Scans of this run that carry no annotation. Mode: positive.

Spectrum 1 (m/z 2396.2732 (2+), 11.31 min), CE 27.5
strong (>30%): 625.5175 749.5116 808.5865 809.5891
medium (5-30%): 603.5410 626.5212 627.5260 750.5187 751.5254 810.5921 834.5950 2311.6497 2503.3479 4098.4497

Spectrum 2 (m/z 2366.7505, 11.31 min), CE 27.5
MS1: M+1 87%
strong (>30%): 184.0739 625.5221 808.5846
medium (5-30%): 507.3943 603.5384 626.5189 749.5195 809.5874 1318.0913 1588.4910 1603.3322 1610.3601 1707.0573 1874.6965

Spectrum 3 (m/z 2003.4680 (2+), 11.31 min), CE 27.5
strong (>30%): 625.5161 626.5211 749.5112 750.5118 808.5880 809.5912
medium (5-30%): 603.5409 604.5431 649.5212 810.5890 833.5914 2380.4211 2381.4221 2914.2908

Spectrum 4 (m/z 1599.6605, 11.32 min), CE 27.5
strong (>30%): 184.0739
medium (5-30%): 146.9822 185.0774
weak (<5%): 625.5180

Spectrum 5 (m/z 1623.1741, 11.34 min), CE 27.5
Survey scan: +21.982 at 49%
strong (>30%): 184.0739
medium (5-30%): 146.9820 185.0774 625.5217 749.5123 808.5849

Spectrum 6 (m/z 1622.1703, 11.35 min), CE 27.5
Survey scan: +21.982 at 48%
strong (>30%): 184.0738
medium (5-30%): 146.9818 625.5212
weak (<5%): 626.5200

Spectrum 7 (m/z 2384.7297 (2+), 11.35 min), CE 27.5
strong (>30%): 625.5189 626.5223 749.5110 750.5142 808.5853 809.5871
medium (5-30%): 603.5383 604.5381 627.5283 751.5219 810.5912 812.5229 1595.1833 1598.1107

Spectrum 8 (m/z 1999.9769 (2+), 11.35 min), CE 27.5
strong (>30%): 625.5195 749.5118 808.5880 809.5875
medium (5-30%): 603.5375 626.5215 649.5135 650.5192 750.5158 773.5145 810.5912 832.5880 1594.1827 3105.0527

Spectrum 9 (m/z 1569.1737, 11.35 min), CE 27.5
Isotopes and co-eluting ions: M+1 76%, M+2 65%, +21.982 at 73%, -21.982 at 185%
strong (>30%): 146.9816 184.0738 625.5182
medium (5-30%): 352.2401 369.9801 507.4242 507.5196 599.5078 626.5253 783.8871 808.5749 809.6005 913.4152 982.8336

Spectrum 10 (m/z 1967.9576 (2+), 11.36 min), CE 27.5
strong (>30%): 625.5200 749.5077 786.6010 808.5847 809.5817
medium (5-30%): 603.5392 626.5198 750.5195 787.6096 955.1720 1573.1912 1817.9357 2346.4019 3431.4810

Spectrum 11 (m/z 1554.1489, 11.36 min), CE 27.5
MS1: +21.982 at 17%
strong (>30%): 184.0739
medium (5-30%): 185.0775

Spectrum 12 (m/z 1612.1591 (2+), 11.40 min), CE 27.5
strong (>30%): 227.0528 552.9059 625.5161 626.5208 770.2457 808.5934 809.5928 889.3856 1105.5608 1833.7202 2299.2456 2709.5320 2930.1941
medium (5-30%): 376.5306

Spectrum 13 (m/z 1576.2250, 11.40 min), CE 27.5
strong (>30%): 184.0739 625.5176
medium (5-30%): 146.9822 185.0773 186.0782 603.5359 749.5090 808.5885
weak (<5%): 124.9999

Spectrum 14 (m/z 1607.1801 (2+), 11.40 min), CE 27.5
strong (>30%): 625.5171 649.5182 749.5114 750.5172 808.5837 809.5891
medium (5-30%): 507.4841 603.5381 626.5223 647.6772 742.7546 773.5148 832.5898 1429.1152

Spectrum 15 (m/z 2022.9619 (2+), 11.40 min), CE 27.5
strong (>30%): 625.5192 626.5218 749.5108 808.5840 809.5872
medium (5-30%): 603.5385 604.5398 627.5292 750.5132 751.5244 810.5867 1595.1729 1844.9685 2547.8984

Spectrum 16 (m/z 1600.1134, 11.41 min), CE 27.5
strong (>30%): 184.0739
medium (5-30%): 146.9823 185.0768 604.5419 625.5146 626.5229 627.5299 749.5141 808.5775 809.5854
weak (<5%): 750.5096 1213.4430 1227.7812

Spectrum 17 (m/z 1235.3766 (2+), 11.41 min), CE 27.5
strong (>30%): 625.5191 749.5115 808.5847
medium (5-30%): 465.2359 603.5358 604.5421 626.5211 750.5102 809.5865

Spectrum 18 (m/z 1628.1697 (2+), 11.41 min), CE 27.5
strong (>30%): 625.5187 626.5238 749.5118 808.5839 809.5887
medium (5-30%): 603.5392 604.5369 627.5265 750.5159 1595.1976 2101.8838
weak (<5%): 763.0159 832.5738 885.9407

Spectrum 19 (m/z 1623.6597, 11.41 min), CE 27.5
strong (>30%): 184.0739
medium (5-30%): 146.9822 507.4020 625.5171 626.5236 749.5110 750.5102 808.5900
weak (<5%): 185.0762 468.7914 603.5465 627.5291 771.4119

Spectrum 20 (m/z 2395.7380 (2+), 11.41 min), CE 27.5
strong (>30%): 625.5244 749.5071 808.5851 809.5914
medium (5-30%): 346.5434 444.6972 507.3543 603.5361 626.5266 649.5324 750.5237 944.7414 1267.6292 1466.5283

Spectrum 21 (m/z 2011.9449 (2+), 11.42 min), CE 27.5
strong (>30%): 625.5204 749.5112 808.5849 809.5891
medium (5-30%): 604.5428 626.5243 750.5140 1254.7922 1333.7209 1687.7681 1887.3442 2850.1587

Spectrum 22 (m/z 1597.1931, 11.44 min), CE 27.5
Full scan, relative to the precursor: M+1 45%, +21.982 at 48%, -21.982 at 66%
strong (>30%): 184.0739
medium (5-30%): 146.9822 603.5389 604.5435 625.5182 626.5214 627.5236 749.5114 750.5133 751.5222 808.5891 809.5897 810.5916
weak (<5%): 185.0766

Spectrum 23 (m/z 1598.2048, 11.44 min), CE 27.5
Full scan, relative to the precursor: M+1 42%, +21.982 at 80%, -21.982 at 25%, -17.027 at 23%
strong (>30%): 184.0739
medium (5-30%): 146.9821 185.0771 603.5383 625.5201 626.5231 627.5252 749.5137 750.5155 808.5842 809.5967

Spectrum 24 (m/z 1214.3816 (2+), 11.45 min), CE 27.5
strong (>30%): 625.5189 626.5280 649.5165 650.5248 749.5114 773.5222 808.5840 809.5897
medium (5-30%): 603.5381 627.5366 750.5173 774.5153 832.5922 833.5908

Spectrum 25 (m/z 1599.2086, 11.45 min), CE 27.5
strong (>30%): 184.0738
medium (5-30%): 146.9820 185.0770 603.5302 604.5395 625.5163 626.5206 749.5138 750.5135 808.5826 809.5868 812.5173 958.6798 1053.3375

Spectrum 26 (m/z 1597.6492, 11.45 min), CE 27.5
strong (>30%): 184.0739
medium (5-30%): 146.9823 185.0768 625.5181 626.5227 627.5235 749.5123 750.5206 751.5213 808.5864 809.5895 810.5937
weak (<5%): 604.5401

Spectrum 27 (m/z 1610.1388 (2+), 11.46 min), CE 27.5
strong (>30%): 472.3142 503.2464 625.5186 626.5156 655.0319 749.5143 808.5889 809.5912 906.2756 1911.2397 1951.4152 1989.3262 2526.4465 2785.7837

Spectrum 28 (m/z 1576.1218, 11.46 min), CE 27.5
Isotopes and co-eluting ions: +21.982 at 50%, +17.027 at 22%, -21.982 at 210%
strong (>30%): 184.0739 625.5196
medium (5-30%): 146.9822 185.0771 568.5220 603.5378 749.5157 788.6180 808.5908 809.5992 1390.8177
weak (<5%): 262.6967 269.4537 474.1884

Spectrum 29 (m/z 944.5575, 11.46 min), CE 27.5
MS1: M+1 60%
strong (>30%): 86.0966 91.9490 146.9821 603.5358 625.5173 749.5102 808.5851
medium (5-30%): 91.9552 136.9167 316.7021 333.0189 512.5308 600.1519 657.6582

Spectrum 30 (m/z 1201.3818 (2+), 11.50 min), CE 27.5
strong (>30%): 625.5182 749.5113 808.5848
medium (5-30%): 603.5356 626.5221 750.5157 809.5921
weak (<5%): 749.6376

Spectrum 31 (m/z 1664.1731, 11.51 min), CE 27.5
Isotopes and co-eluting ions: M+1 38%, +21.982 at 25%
strong (>30%): 146.9817 625.5192 626.5216 750.5169 808.5874 809.5966
medium (5-30%): 604.5380 749.5095 753.6946 769.7436 802.7598 831.0504 944.7558 1062.7749

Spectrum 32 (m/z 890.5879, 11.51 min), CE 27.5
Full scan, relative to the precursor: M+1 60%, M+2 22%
strong (>30%): 91.9517 146.9822 625.5170 749.5078 808.5761
medium (5-30%): 78.0757 86.0965 157.1625 184.0738 206.0560 603.5323 649.5154

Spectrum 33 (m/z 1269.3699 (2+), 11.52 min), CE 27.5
strong (>30%): 625.5164 749.5154 808.5842
medium (5-30%): 191.3467 206.0742 306.5734 316.1481 336.3438 369.7445 541.3109 603.5421 809.5936 1304.0162

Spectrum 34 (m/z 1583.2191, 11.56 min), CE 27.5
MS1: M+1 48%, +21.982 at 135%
strong (>30%): 184.0739
medium (5-30%): 146.9817 185.0765 479.4767 603.5397 625.5181 626.5262 737.5090 1442.2821
weak (<5%): 220.8768 234.1470

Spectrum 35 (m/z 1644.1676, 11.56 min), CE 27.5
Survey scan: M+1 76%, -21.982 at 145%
strong (>30%): 146.9821 247.4028 251.1578 285.5182 345.9729 401.7701 625.5221 626.5316 654.7165 749.5149
medium (5-30%): 123.9966 132.5616 163.8901 181.9042

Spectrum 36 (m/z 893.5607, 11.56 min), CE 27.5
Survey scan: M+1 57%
strong (>30%): 86.0968 91.9536 146.9822 603.5347 625.5183 710.5815 749.5068 808.5772
medium (5-30%): 77.0679 91.9474 97.9680 425.7573 432.2788

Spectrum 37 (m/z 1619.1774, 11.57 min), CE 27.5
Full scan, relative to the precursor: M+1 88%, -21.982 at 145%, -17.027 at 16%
strong (>30%): 146.9823 184.0748 625.5157 626.5209 649.5209 650.5257 749.5116 750.5207 808.5800
medium (5-30%): 243.2937 248.9262 260.5236 603.5463 1607.1545

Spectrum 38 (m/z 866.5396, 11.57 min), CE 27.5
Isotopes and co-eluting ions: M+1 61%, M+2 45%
strong (>30%): 86.0967 146.9821 625.5159 749.5120
medium (5-30%): 91.9520 110.8652 184.0739 188.0102 603.5327 808.5755

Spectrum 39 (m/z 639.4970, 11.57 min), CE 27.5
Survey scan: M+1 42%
strong (>30%): 91.9532 639.4961
medium (5-30%): 57.0703 71.0858 138.1246 139.1794 319.1300 383.0950 632.0679

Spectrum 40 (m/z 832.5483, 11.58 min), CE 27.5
strong (>30%): 86.0967 146.9823 649.5170
medium (5-30%): 184.0741 222.0143 341.3056 489.2393 627.5400 773.5123
weak (<5%): 91.9536

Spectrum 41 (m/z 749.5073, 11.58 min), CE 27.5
strong (>30%): 184.0739
medium (5-30%): 185.0774
weak (<5%): 146.9821

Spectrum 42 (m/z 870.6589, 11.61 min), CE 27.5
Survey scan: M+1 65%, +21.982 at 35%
strong (>30%): 184.0739
medium (5-30%): 86.0967 146.9820 687.5350

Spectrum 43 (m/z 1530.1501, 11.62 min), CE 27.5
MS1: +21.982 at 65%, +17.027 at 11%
strong (>30%): 184.0739
weak (<5%): 185.0773

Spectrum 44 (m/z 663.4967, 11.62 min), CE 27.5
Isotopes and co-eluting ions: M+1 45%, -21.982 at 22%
strong (>30%): 495.2686 663.4974
medium (5-30%): 91.9486 91.9549 150.0926 182.9579 268.7459 313.2746 351.2318 366.1724 413.2162 439.2074 532.1278 551.3318

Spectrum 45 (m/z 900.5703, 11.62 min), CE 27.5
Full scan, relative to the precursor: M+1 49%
strong (>30%): 146.9821 649.5183
medium (5-30%): 86.0967 88.8621 91.9494 115.9091 250.9464 341.3026 594.4138 627.5332 773.5058 832.5767

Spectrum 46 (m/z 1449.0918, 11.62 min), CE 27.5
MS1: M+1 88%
strong (>30%): 146.9822 625.5175 749.5101 808.5881
medium (5-30%): 310.0720 354.1672 381.9266 872.1982 930.1542

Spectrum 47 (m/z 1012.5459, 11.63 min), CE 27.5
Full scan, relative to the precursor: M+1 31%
strong (>30%): 91.9471 91.9535 146.9825 625.5151 749.5068 808.5813
medium (5-30%): 81.8727 181.0466 307.9795 383.0747 539.7994 623.9788

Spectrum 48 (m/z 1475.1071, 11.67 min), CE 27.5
strong (>30%): 146.9820 625.5149 626.5222 749.5048
medium (5-30%): 226.1347 291.8375 389.4351 550.0788 552.1996 712.4589 750.5250 808.5862 809.5760 1408.8723

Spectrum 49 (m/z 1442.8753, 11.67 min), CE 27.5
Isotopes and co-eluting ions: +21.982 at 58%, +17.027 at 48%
strong (>30%): 186.0771 204.0876 250.2542
medium (5-30%): 103.1304 126.0551 168.0657 264.2688 377.0613 438.0904 605.5082 746.8896 941.6371

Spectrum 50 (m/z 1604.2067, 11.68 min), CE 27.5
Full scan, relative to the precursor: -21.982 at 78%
strong (>30%): 146.9818 184.0738 212.6445 626.5262 651.5376 665.7018 671.7918 682.5871 834.1088 847.7255 870.8849 1078.1208 1081.7074
medium (5-30%): 213.2877

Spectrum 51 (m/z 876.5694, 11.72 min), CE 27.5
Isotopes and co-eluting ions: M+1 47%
strong (>30%): 86.0967 146.9823 625.5185 749.5136
medium (5-30%): 91.9530 184.0739 603.5350 808.5844
weak (<5%): 252.7846

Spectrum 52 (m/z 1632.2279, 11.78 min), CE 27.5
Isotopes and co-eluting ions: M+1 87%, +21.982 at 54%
strong (>30%): 184.0740 651.5330
medium (5-30%): 146.9821 629.5553 652.5473 675.5404 775.5289 820.5270 834.6028 835.6023
weak (<5%): 198.0900 1139.4169

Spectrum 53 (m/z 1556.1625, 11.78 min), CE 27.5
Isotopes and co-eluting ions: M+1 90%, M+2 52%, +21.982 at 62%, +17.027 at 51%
strong (>30%): 184.0739
medium (5-30%): 651.5333
weak (<5%): 718.7307 835.6094 1139.7887

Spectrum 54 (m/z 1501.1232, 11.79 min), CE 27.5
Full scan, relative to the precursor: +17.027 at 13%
strong (>30%): 146.9823 651.5323 775.5214 834.5954
medium (5-30%): 117.0557 245.9215 300.6900 477.8618 507.8284 629.5560

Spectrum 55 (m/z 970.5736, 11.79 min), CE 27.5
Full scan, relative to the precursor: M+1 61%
strong (>30%): 146.9823 651.5354 775.5241 834.5937
medium (5-30%): 86.0969 91.9486 91.9547 398.2652 629.5526 730.0356 820.5318

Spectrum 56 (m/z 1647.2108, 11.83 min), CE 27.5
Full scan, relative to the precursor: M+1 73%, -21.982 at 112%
strong (>30%): 146.9822 651.5347 652.5373 775.5266 834.6022
medium (5-30%): 184.0738 198.0893 629.5518 630.5562 776.5312 835.6014
weak (<5%): 651.4248

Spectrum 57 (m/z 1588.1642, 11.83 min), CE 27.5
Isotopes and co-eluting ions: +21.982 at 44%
strong (>30%): 184.0739

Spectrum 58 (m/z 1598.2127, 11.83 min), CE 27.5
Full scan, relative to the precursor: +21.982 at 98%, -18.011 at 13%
strong (>30%): 184.0739
medium (5-30%): 185.0769

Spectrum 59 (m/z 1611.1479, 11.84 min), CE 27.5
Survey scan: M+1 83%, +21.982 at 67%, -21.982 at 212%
strong (>30%): 146.9822 184.0741 651.5344 652.5397 775.5308 776.5323 834.6051 835.6063
medium (5-30%): 205.3035 259.0443 263.1013 347.5165 629.5494 848.6273

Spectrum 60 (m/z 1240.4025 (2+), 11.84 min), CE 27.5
strong (>30%): 651.5346 775.5289 834.6013
medium (5-30%): 172.0268 198.0875 345.3004 625.5092 629.5543 652.5378 675.5364 773.7766 776.5314 835.6058 858.6066

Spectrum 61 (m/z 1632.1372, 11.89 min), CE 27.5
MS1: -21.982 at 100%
strong (>30%): 146.9823 184.0742 651.5358 775.5280 834.6082
medium (5-30%): 145.6685 172.1051 285.6530 385.8268 629.5502 636.5734

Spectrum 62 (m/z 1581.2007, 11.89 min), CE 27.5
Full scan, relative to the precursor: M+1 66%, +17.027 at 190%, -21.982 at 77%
strong (>30%): 146.9816 184.0737 651.5335 652.5392 709.5159 710.5242 768.5980 769.6050 775.5249 834.5963
medium (5-30%): 283.9471 384.6093 471.3889 563.5372

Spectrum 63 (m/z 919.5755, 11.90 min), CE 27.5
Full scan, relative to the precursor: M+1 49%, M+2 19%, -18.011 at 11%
strong (>30%): 86.0967 91.9510 146.9821 651.5356 834.5942
medium (5-30%): 98.0483 775.5258 890.8973

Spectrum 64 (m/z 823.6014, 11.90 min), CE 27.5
strong (>30%): 184.0739
medium (5-30%): 86.0966 146.9823 185.0775

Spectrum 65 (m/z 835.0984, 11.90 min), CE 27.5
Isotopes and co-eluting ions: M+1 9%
strong (>30%): 86.0967 146.9822 651.5334
medium (5-30%): 91.9511 184.0739 629.5522 652.5383 775.5286
weak (<5%): 491.2537

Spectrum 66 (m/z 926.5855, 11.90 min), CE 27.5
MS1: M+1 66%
strong (>30%): 91.9502 146.9820 675.5334 799.5240
medium (5-30%): 71.1026 73.0523 86.0968 192.0365 458.6939 595.6187 653.5478 765.0850 858.5827

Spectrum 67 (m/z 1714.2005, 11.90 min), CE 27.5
strong (>30%): 146.9818 651.5319 652.5428 775.5317 834.5999
medium (5-30%): 127.3410 188.4407 202.7144 214.5204 251.3875 358.5113 370.4664

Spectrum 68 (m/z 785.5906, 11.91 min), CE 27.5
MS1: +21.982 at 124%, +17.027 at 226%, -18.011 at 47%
strong (>30%): 184.0739
medium (5-30%): 91.9499 185.0777
weak (<5%): 86.0968

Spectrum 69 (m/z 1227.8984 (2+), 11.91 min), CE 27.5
strong (>30%): 625.5201 651.5305 775.5318 808.5867 834.5984
medium (5-30%): 208.2047 210.3742 322.3016 430.4945 467.2832 749.5140 1423.9901

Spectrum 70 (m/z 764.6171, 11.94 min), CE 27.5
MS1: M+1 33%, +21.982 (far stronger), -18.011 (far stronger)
strong (>30%): 184.0740

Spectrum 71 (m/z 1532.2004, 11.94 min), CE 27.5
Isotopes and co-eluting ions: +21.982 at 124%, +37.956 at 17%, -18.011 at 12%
strong (>30%): 184.0738
weak (<5%): 146.9822

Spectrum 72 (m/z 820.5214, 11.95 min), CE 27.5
strong (>30%): 184.0739
weak (<5%): 86.0966

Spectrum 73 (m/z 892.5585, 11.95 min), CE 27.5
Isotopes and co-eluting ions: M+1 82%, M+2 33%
strong (>30%): 86.0969 91.9489 91.9551 146.9816 651.5352 775.5231 834.5959
medium (5-30%): 97.0192 125.8601 146.9723 435.9015

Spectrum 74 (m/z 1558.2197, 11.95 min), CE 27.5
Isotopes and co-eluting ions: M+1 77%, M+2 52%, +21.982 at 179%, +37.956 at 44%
strong (>30%): 184.0739
medium (5-30%): 192.1822 874.4252 1131.9684
weak (<5%): 146.9819 324.0101 477.8849

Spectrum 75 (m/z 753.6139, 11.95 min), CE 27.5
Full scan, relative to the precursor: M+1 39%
strong (>30%): 184.0738
medium (5-30%): 91.9526

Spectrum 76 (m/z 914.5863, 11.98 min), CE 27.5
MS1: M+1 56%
strong (>30%): 146.9821 663.5350
medium (5-30%): 72.8802 86.0968 91.9488 91.9551 184.0737 489.2411 522.2638 535.5878 787.5200 846.5941

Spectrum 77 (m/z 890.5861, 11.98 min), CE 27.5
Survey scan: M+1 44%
strong (>30%): 86.0967 91.9520 146.9824 639.5317 763.5256
medium (5-30%): 67.0007 71.0002 184.0739 242.0499 271.9411 434.4875 541.6096 822.5923

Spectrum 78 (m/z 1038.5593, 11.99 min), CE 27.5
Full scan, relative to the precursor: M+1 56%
strong (>30%): 91.9523 146.9823 651.5352 775.5195 834.5930
medium (5-30%): 86.0967 144.0678 255.1394 368.7673 483.2063 629.5473

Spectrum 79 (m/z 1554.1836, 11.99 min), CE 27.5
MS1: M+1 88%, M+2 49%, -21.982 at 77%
strong (>30%): 146.9821 651.5320 683.5007 742.5748 834.6009
medium (5-30%): 113.5300 160.9582 163.0571 167.9998 171.1480 497.4373 537.5242 723.5963 879.0513

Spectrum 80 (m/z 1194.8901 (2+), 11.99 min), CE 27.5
strong (>30%): 598.9842 625.1310 651.5361 679.0958 683.5018 742.5759 749.5049 768.5894 775.5386 834.6001 835.6057 992.9274 1042.3704 1244.3597

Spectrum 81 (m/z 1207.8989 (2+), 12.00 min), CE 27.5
strong (>30%): 651.5367 709.5180 768.5914 775.5267 834.6003 912.3378 1198.6130 1995.5389
medium (5-30%): 229.1717 230.6496 234.4969 320.6799 357.9019 457.1412

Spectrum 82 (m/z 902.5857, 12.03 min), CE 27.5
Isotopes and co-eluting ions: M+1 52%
strong (>30%): 86.0967 146.9822 651.5344 775.5274
medium (5-30%): 629.5515 834.6005
weak (<5%): 341.3063 491.2533

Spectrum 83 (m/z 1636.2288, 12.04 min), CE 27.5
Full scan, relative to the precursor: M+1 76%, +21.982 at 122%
strong (>30%): 184.0739
medium (5-30%): 146.9821 229.0362 235.0808 349.9278 350.6775 462.8859 501.3468 651.5430 700.2209 949.3249 1040.7791 1105.3193 1321.7139

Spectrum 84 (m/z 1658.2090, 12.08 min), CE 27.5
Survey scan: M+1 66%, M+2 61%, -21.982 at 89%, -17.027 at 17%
strong (>30%): 125.5023 130.8215 146.9813 155.0003 188.9614 195.8594 199.0130 250.9722 607.5459 640.9501 651.5367 701.7410 775.5335 1423.2455

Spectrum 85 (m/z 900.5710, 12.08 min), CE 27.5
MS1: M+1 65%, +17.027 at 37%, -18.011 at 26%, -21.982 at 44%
strong (>30%): 91.9519 146.9825 649.5193
medium (5-30%): 86.0968 87.9210 291.2221 497.0810 831.6129

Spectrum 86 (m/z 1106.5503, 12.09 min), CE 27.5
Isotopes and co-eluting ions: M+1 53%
strong (>30%): 86.0967 146.9823 651.5286 775.5195 834.5891
medium (5-30%): 91.9490 305.7698 1013.3320

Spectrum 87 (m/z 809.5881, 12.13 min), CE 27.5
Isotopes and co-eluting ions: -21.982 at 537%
strong (>30%): 86.0967 146.9822 184.0739 626.5225
medium (5-30%): 87.1001 604.5411 625.5150 750.5087
weak (<5%): 91.9485 147.9861 603.5346 809.5824

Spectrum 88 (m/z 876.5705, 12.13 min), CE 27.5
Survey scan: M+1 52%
strong (>30%): 146.9823 625.5191 749.5142
medium (5-30%): 86.0965 88.9484 91.9520 184.0733 459.4581 478.2544 603.5334 772.1861 808.5834

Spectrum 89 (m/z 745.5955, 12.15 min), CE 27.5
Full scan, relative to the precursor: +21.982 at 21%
strong (>30%): 184.0739
medium (5-30%): 86.0967 91.9510 185.0774

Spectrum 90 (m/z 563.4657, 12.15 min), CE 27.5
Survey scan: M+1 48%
strong (>30%): 91.9524 563.4658
medium (5-30%): 84.9856 91.9474 106.1163 258.0033 471.2351

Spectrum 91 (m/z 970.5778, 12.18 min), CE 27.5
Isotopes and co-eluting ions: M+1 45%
strong (>30%): 91.9535 146.9825 651.5323 775.5247
medium (5-30%): 86.0968 91.9487 136.0028 253.1217 496.2137 834.5959

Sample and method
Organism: Mus musculus
Mass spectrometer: Thermo Q Exactive Orbitrap
Material: blood plasma
Treatment: vehicle
Medium: control diet
This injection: diet: ctrl; chromatography: Reversed phase; Thermo Acclaim C30 (150 x 2.1mm,3um); sample source: Plasma
Project: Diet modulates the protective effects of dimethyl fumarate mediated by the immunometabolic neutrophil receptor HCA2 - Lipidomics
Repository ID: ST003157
